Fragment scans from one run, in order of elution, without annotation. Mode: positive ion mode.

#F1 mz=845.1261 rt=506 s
strong (>30%): 184.068 843.132 845.121
medium (5-30%): 100.108 146.980 421.330 441.299 505.247 600.496 642.578 723.510
weak (<5%): 104.099 155.088 209.042 242.028 264.260 360.948 389.118 427.313 441.348 443.315 515.253 522.299 842.156 843.607

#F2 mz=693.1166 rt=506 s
strong (>30%): 693.116
medium (5-30%): 184.069
weak (<5%): 98.975 104.104 169.041 185.072 186.068 197.130 216.921 225.069 226.940 239.097 272.113 299.048 299.076 300.053 301.050 326.976 344.975 357.258 359.036 360.980 417.042 418.986 420.001 420.919 495.005 498.464 514.417 560.240 633.144 690.174 690.478 691.169 691.492 691.589

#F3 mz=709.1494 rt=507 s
strong (>30%): 709.148
medium (5-30%): 528.471 707.164
weak (<5%): 127.109 169.059 184.038 184.071 200.955 201.159 225.040 239.094 300.066 301.054 346.952 431.106 476.992 480.963 529.484 544.261 564.573 578.458 612.187 648.259 652.457 675.521 707.060 707.479

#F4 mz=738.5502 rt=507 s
strong (>30%): 184.072 738.548
medium (5-30%): 185.074
weak (<5%): 124.994 186.076 239.089 299.053 735.527 735.580 736.547

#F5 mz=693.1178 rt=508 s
strong (>30%): 693.117
medium (5-30%): 184.068
weak (<5%): 124.995 149.132 167.055 168.055 169.040 185.075 216.911 223.064 227.011 239.096 282.271 283.274 300.061 301.047 344.969 357.053 361.039 416.032 417.027 418.983 470.277 480.957 481.958 551.013 557.394 673.476 675.103 678.078 689.589 690.182 691.167 691.501

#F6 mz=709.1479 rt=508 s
strong (>30%): 709.146
medium (5-30%): 707.160
weak (<5%): 146.977 149.044 167.053 184.072 225.038 239.099 284.254 359.038 479.004 479.953 495.001 528.429 528.484 652.477 693.139 706.172 706.475 706.708 707.061

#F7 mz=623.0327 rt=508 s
strong (>30%): 477.989 540.004 558.014 623.035
medium (5-30%): 248.973 331.943 332.944 351.956 352.938 371.970 373.962 391.971 393.971 394.964 395.968 413.965 415.971 416.959 455.975 457.983 475.984 478.973 539.921 541.000 557.916 620.557
weak (<5%): 185.946 204.968 245.937 274.924 287.954 289.931 309.943 353.948 457.939 621.433

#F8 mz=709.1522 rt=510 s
strong (>30%): 707.168 709.161

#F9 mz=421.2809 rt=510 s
strong (>30%): 251.079
medium (5-30%): 252.082 308.152 309.159 350.195 421.286
weak (<5%): 239.078 351.208

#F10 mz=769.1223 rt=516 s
strong (>30%): 767.136 769.130
medium (5-30%): 184.071
weak (<5%): 707.162 708.173 766.975

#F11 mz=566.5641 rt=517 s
strong (>30%): 566.566
weak (<5%): 158.964 168.132 182.073 185.879 226.946 234.951 252.248 264.237 270.278 271.291 282.278 300.226 300.281 301.288 312.329 328.327 370.334 463.324 522.316 563.446 564.542

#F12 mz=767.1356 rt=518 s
strong (>30%): 767.136
medium (5-30%): 184.071
weak (<5%): 109.094 120.964 146.976 164.006 167.049 185.075 186.072 225.044 239.094 285.011 299.062 341.309 355.067 357.074 360.031 361.006 416.042 417.032 418.982 419.014 420.000 420.989 441.286 534.956 552.977 605.530 627.483 627.534 707.113 707.177 708.154 709.122 709.174 710.203

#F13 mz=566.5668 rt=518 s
strong (>30%): 566.563
weak (<5%): 134.999 149.020 158.959 167.053 184.892 201.147 223.067 226.946 230.096 252.271 264.265 273.148 282.251 282.275 283.262 284.291 299.064 300.282 310.315 311.295 312.319 313.334 328.322 346.797 359.876 417.308 564.505 564.546

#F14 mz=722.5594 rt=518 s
strong (>30%): 184.071 722.556
medium (5-30%): 185.075
weak (<5%): 341.303 720.521

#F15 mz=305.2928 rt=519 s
strong (>30%): 95.054

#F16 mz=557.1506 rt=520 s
strong (>30%): 554.565 555.561 557.153
medium (5-30%): 224.053 318.310 554.429 555.378 555.425
weak (<5%): 200.928 264.275 285.008 287.003 304.150 357.074 553.542

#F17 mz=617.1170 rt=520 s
strong (>30%): 617.119
medium (5-30%): 223.072 299.055 300.064 301.052 411.383 615.482 615.573
weak (<5%): 142.937 145.091 225.043 225.067 226.047 302.059 311.876 335.216 336.358 356.053 358.081 421.242 560.260 614.446 614.547 615.430

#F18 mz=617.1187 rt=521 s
strong (>30%): 617.118
weak (<5%): 216.906 223.056 224.059 225.037 227.030 228.034 269.002 281.048 283.040 287.001 299.058 300.058 301.059 302.063 303.050 336.299 337.670 355.076 356.069 357.068 358.070 395.088 411.372 487.276 560.261 596.569 614.556 615.417 615.557

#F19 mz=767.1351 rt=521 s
strong (>30%): 767.136
medium (5-30%): 184.070 765.179
weak (<5%): 120.964 134.991 146.970 147.067 163.978 165.004 167.053 184.885 185.075 226.936 241.087 299.070 307.301 329.138 330.264 341.309 342.309 361.274 368.190 421.001 534.959 544.269 605.548 606.534 626.519 627.034 627.557 628.519 707.177 709.430 763.577 764.180 765.010

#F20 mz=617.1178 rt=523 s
strong (>30%): 617.118
medium (5-30%): 299.061
weak (<5%): 137.045 223.058 224.066 225.053 226.039 227.040 281.048 283.020 285.011 287.007 300.032 300.063 301.062 302.060 355.069 356.072 357.015 357.064 358.064 614.561 615.575

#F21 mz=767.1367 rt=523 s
strong (>30%): 767.138
medium (5-30%): 164.009 184.070 764.195
weak (<5%): 120.961 125.099 135.117 140.051 149.040 167.051 185.082 226.953 239.106 240.098 265.144 299.046 300.169 302.092 325.138 341.303 343.300 350.904 416.030 460.965 465.222 534.976 552.957 627.535 628.522 629.552 707.192 707.543 709.177 763.213 764.568 765.179

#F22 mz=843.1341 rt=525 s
strong (>30%): 843.135
medium (5-30%): 167.059 184.064 707.165 723.505 841.170
weak (<5%): 101.058 104.096 135.004 146.970 158.942 200.949 226.950 239.088 299.060 378.910 418.991 447.371 559.243 560.249 599.504 610.994 654.529 689.516 708.180 709.110 709.153 709.194 782.556 782.624 827.657 840.135 840.187 840.485 841.113

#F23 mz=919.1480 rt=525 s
strong (>30%): 917.152 919.140
medium (5-30%): 469.309 470.329 782.557
weak (<5%): 146.976 184.066 203.054 226.062 226.944 465.254 471.232 475.408 578.519 723.504 724.509 725.488 782.493 783.549 857.179 858.199 899.152 915.625 916.626 916.934

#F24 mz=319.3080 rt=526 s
strong (>30%): 319.307
medium (5-30%): 109.070 122.078 184.884
weak (<5%): 108.067 121.070 135.087 136.098 219.179 250.246 304.274 317.110

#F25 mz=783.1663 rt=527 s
strong (>30%): 184.071
medium (5-30%): 146.977 599.499 723.494 781.189 783.165
weak (<5%): 185.075

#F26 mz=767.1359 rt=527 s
strong (>30%): 767.135
weak (<5%): 167.049 184.071 223.060 225.053 239.091 241.089 299.061 300.062 301.059 341.294 355.060 356.067 357.064 416.032 417.033 418.992 419.998 420.995 605.551 627.544 628.539 725.492 763.198 765.202

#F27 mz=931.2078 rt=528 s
strong (>30%): 931.206
medium (5-30%): 184.072 286.990 355.066 357.068
weak (<5%): 223.057 281.051 285.015 297.089 299.032 299.063 300.065 301.039 305.983 313.172 314.185 356.046 356.082 358.070 358.996 359.029 371.085 371.116 372.101 373.073 375.110 431.094 469.306 485.180 485.352 487.367 553.379 554.412 927.623 929.172 929.240

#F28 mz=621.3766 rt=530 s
strong (>30%): 313.179 553.389
medium (5-30%): 263.194 314.180 315.176 477.991 540.010 554.392
weak (<5%): 313.110 393.965 475.997 555.400 558.014

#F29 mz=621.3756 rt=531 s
strong (>30%): 313.178 540.007 553.387
medium (5-30%): 263.198 289.935 314.180 331.952 393.972 455.987 475.984 477.991 541.009 553.309 554.397 558.020 619.111
weak (<5%): 312.173 313.083 332.925 333.954 351.969 413.979 415.988 553.253 555.386 618.608 619.508

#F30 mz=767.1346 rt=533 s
strong (>30%): 767.135
weak (<5%): 184.072 185.074 225.036 239.091 355.060 357.070 361.026 417.031 418.989 491.059

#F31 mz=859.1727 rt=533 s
strong (>30%): 857.191 859.167
medium (5-30%): 101.066
weak (<5%): 105.058 167.054 225.033 313.170 553.377 699.047 788.195 843.155 856.191 857.016 857.553

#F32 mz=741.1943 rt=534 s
strong (>30%): 167.052 239.092 299.059 359.026
medium (5-30%): 149.040 168.053 221.082 225.040 240.093 281.049 285.007 300.060 301.057 341.015 344.974 345.977 355.066 356.068 360.027 361.024 415.034 416.035 417.033 429.087
weak (<5%): 147.062 169.050 226.042 241.091 282.050 342.999 357.065

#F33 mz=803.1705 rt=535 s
strong (>30%): 359.055 467.098 468.098 541.117 542.122 543.119
medium (5-30%): 136.993 167.053 184.070 225.039 239.092 240.090 285.035 286.034 299.062 355.074 360.057 361.043 418.999 469.098 470.097 534.966 544.126 608.996 615.142 616.128
weak (<5%): 149.040 241.095 286.014 460.951 467.016 542.010 552.990 609.990 615.104 800.152

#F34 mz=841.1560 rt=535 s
strong (>30%): 841.154
medium (5-30%): 781.183 782.190 783.182
weak (<5%): 146.978 167.053 169.046 184.067 223.062 225.035 227.031 239.093 299.058 300.059 301.058 355.070 356.070 357.071 359.023 360.021 361.030 415.029 418.990 419.978 420.991 431.089 474.999 476.008 476.999 565.071 609.995 784.190 785.183 786.198 839.135 839.193

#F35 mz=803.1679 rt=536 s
strong (>30%): 167.053 359.054 467.099 468.102 541.121 542.122 543.119
medium (5-30%): 149.038 168.054 184.072 211.016 225.037 239.093 240.095 285.031 286.033 287.031 299.057 355.073 356.070 360.053 361.042 418.989 420.001 469.100 470.082 475.009 534.944 534.974 544.119 608.981 609.994 610.992 615.144 617.125 800.170

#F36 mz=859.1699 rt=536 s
strong (>30%): 857.187 859.175
weak (<5%): 100.106 101.048 101.065 167.050 195.059 207.984 239.094 283.001 313.177 553.384 554.390 670.945 673.517 675.545 699.053 700.069 701.093 702.070 769.115 770.104 790.516 799.470 799.537 856.194 856.978 857.014 857.302

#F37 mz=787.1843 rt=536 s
strong (>30%): 184.069 783.185 784.186 785.183
medium (5-30%): 787.182
weak (<5%): 185.074

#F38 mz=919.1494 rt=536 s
strong (>30%): 781.179 782.193 783.180 917.157 919.140
medium (5-30%): 146.976 359.046 599.503 780.993 782.567 783.046 784.181 785.178 916.145
weak (<5%): 167.051 175.023 221.082 285.037 355.062 467.108 468.101 469.341 541.131 542.117 544.124 723.473 723.516 782.026 783.504 783.557 786.190 804.206 859.160 903.907 916.943 917.620

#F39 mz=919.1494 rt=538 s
strong (>30%): 781.187 782.186 783.173 917.156 919.139
medium (5-30%): 167.050 782.092 783.555 784.178 785.182
weak (<5%): 264.252 270.947 285.037 313.182 338.822 359.078 360.037 389.302 469.323 541.113 554.380 577.509 599.500 611.268 625.058 723.413 780.930 781.063 782.527 782.574 783.526 786.193 830.098 916.192 916.949 917.004

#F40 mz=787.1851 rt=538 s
strong (>30%): 184.070 783.185 784.185 785.184
medium (5-30%): 787.176

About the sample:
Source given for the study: animalia
Acquired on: maXis
Preparation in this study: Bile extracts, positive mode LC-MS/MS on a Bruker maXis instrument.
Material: bile
Method: positive mode LC-MS/MS, maXis
Project: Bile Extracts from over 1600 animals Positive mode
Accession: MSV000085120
